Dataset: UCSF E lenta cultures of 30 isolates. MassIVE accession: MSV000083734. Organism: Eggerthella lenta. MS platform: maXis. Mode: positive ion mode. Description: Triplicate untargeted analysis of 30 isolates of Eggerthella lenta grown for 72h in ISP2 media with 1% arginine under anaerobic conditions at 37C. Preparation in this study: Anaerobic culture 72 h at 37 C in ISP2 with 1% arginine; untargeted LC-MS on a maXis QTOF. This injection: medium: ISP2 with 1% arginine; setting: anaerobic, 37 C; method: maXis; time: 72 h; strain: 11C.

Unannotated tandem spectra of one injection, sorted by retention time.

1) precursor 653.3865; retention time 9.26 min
113.0585 (7.4), 123.0434 (9.3), 137.0600 (7.3)
177.0871 (9.2), 209.0751 (7.5), 223.0921 (6.6)
311.1456 (7.3), 329.1587 (9.7), 651.3339 (8.3)
653.3873 (100.0)

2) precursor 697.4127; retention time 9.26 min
123.0392 (10.0), 123.0778 (6.5), 209.0789 (11.1)
237.1108 (6.4), 239.1021 (7.0), 249.1485 (7.6)
271.1131 (12.1), 345.1493 (10.3), 365.1927 (6.6)
697.4115 (100.0)

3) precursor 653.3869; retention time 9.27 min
95.0469 (6.6), 123.0397 (17.7), 123.0795 (7.2)
137.0573 (7.6), 137.0963 (7.3), 223.0977 (10.8)
265.1419 (8.6), 313.1634 (11.8), 329.1562 (13.1)
653.3910 (100.0)

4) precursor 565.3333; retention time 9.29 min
115.0776 (10.6), 123.0425 (19.4), 137.0591 (10.4)
181.0840 (10.3), 197.0815 (12.8), 282.2809 (36.7)
309.3266 (13.0), 310.3175 (25.6), 563.2822 (13.3)
565.3386 (100.0)

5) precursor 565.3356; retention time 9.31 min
99.0435 (7.0), 113.0596 (6.9), 123.0415 (6.7)
137.0587 (12.5), 197.0780 (8.1), 282.2791 (6.4)
310.3137 (6.7), 327.3375 (7.9), 563.3112 (12.6)
565.3340 (100.0)

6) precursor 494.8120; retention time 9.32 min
123.0401 (100.0), 179.0668 (57.3), 308.8043 (43.1)
381.8012 (75.3), 426.8032 (51.7), 453.7853 (46.4)
471.8016 (47.9), 489.8115 (79.6), 492.2583 (49.3)
493.2273 (77.2)

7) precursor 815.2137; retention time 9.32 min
221.0828 (21.5), 225.0443 (18.8), 239.0937 (18.8)
266.9994 (16.7), 281.0518 (27.3), 285.0129 (13.3)
299.0605 (26.3), 300.0633 (19.1), 355.0699 (100.0)
356.0753 (20.5)

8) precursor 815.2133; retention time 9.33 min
123.0415 (33.1), 149.0456 (30.4), 221.0811 (30.4)
239.0950 (30.0), 267.0010 (30.8), 281.0524 (44.2)
299.0609 (56.9), 355.0714 (100.0), 356.0711 (72.5)
429.0912 (33.5)

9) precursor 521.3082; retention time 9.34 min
95.0847 (11.0), 97.0646 (17.8), 113.0594 (10.0)
137.0605 (11.8), 209.0773 (9.6), 271.1138 (10.2)
519.2343 (9.6), 519.2706 (10.9), 519.3270 (11.8)
521.3026 (100.0)

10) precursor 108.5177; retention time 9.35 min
78.9982 (39.5), 80.9370 (30.9), 81.0692 (100.0)
98.9478 (43.2)

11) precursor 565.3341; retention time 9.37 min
113.0610 (10.0), 115.0727 (11.1), 123.0425 (17.2)
123.0787 (13.4), 193.0887 (8.4), 209.0763 (11.0)
281.3032 (7.8), 282.2833 (7.9), 310.3101 (25.2)
565.3348 (100.0)

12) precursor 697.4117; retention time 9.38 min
123.0430 (13.2), 123.0806 (6.6), 137.0564 (6.6)
165.0884 (9.3), 181.0872 (9.7), 221.1125 (8.9)
239.0920 (6.6), 251.0795 (6.6), 365.1978 (7.0)
697.4138 (100.0)

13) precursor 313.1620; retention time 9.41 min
95.0839 (15.5), 97.0686 (18.8), 101.0583 (16.0)
111.0804 (17.0), 137.0942 (17.0), 181.0814 (29.6)
237.1029 (18.5), 295.1537 (17.5), 311.1532 (30.6)
313.1629 (100.0)

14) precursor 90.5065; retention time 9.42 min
78.9977 (78.3), 87.0025 (16.3), 88.0044 (100.0)
89.0016 (35.0)

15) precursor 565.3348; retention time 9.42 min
83.0851 (9.7), 97.0676 (8.9), 123.0422 (11.4)
137.0574 (11.8), 197.0760 (11.2), 282.2797 (14.3)
310.3108 (15.7), 563.2581 (12.0), 563.3315 (8.4)
565.3319 (100.0)

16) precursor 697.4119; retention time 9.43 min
85.0633 (8.1), 109.0999 (7.0), 123.0409 (15.1)
137.0576 (18.6), 179.1057 (7.7), 183.0654 (9.4)
269.1389 (6.9), 335.1775 (7.2), 385.1852 (8.7)
697.4105 (100.0)

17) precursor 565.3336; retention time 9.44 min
113.0608 (8.6), 123.0784 (9.4), 209.0802 (8.2)
282.2779 (24.1), 327.3405 (10.2), 335.1779 (8.1)
563.2794 (7.8), 563.3210 (10.2), 563.3764 (8.2)
565.3329 (100.0)

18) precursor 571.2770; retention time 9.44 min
111.0818 (54.7), 123.0410 (100.0), 123.0791 (83.0)
137.0600 (54.1), 197.0816 (55.3), 209.0750 (53.5)
267.1137 (64.1), 329.1655 (88.0), 569.2622 (69.8)
569.3371 (62.9)

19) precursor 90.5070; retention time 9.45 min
79.0002 (16.9), 83.9970 (15.1), 88.0042 (100.0)
89.0028 (20.4)

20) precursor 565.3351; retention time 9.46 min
111.0815 (6.2), 123.0792 (11.1), 139.0756 (6.7)
197.0806 (6.2), 237.1191 (7.4), 282.2828 (6.8)
310.3125 (11.4), 311.3187 (9.1), 563.2620 (8.1)
565.3342 (100.0)

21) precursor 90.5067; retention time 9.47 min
78.9986 (25.5), 83.9975 (5.6), 88.0046 (100.0)
89.0040 (20.2)

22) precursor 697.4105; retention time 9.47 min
123.0435 (11.2), 137.0599 (8.2), 195.1001 (8.0)
209.0835 (8.1), 237.1115 (9.0), 341.1584 (7.7)
385.1816 (7.1), 695.3276 (6.8), 695.3965 (8.4)
697.4127 (100.0)

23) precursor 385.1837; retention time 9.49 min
123.0414 (53.2), 123.0789 (25.9), 137.0585 (100.0)
157.0837 (29.7), 179.0679 (24.6), 183.0622 (41.3)
237.1078 (39.3), 255.1212 (49.1), 383.2092 (45.7)
385.1790 (88.7)

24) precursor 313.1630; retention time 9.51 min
123.0410 (29.8), 133.1062 (17.8), 135.1140 (16.9)
139.0761 (33.1), 181.0874 (34.7), 183.0592 (19.1)
195.1026 (17.5), 293.2089 (19.4), 311.1392 (26.2)
313.1613 (100.0)

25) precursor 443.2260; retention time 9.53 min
123.0401 (37.5), 123.0805 (26.1), 197.0799 (31.6)
237.1151 (33.3), 251.1271 (31.1), 255.1168 (47.3)
295.1593 (27.3), 441.2073 (43.2), 441.2564 (29.4)
443.2267 (100.0)

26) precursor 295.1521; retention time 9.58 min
109.1030 (31.2), 111.0794 (24.4), 129.0534 (24.1)
221.1178 (22.5), 235.1340 (25.9), 237.1129 (32.5)
277.2168 (24.4), 293.1382 (58.1), 293.1753 (50.6)
295.1519 (100.0)

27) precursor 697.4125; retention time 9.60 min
109.0642 (5.5), 123.0430 (6.9), 197.0795 (5.8)
207.1010 (6.3), 267.1220 (5.1), 271.1160 (9.2)
369.1640 (5.7), 395.1695 (5.1), 695.3372 (6.9)
697.4152 (100.0)

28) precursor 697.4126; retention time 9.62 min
83.0865 (5.5), 97.0639 (6.3), 99.0429 (5.5)
123.0397 (14.0), 197.0780 (6.6), 207.0954 (5.6)
255.1169 (8.0), 359.1681 (6.2), 695.3532 (8.0)
697.4169 (100.0)

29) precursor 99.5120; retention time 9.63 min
78.9981 (22.2), 79.9959 (23.4), 83.0907 (7.6)
87.0087 (5.6), 88.0039 (68.1), 89.0012 (55.0)
97.0095 (100.0), 98.0058 (49.4)

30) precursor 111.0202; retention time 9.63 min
78.9988 (50.2), 88.0038 (100.0), 89.0019 (21.0)
93.0020 (9.3), 97.0088 (66.7), 98.0017 (14.0)
98.9958 (10.8), 100.0119 (16.1), 106.0141 (26.2)
109.0177 (12.6)
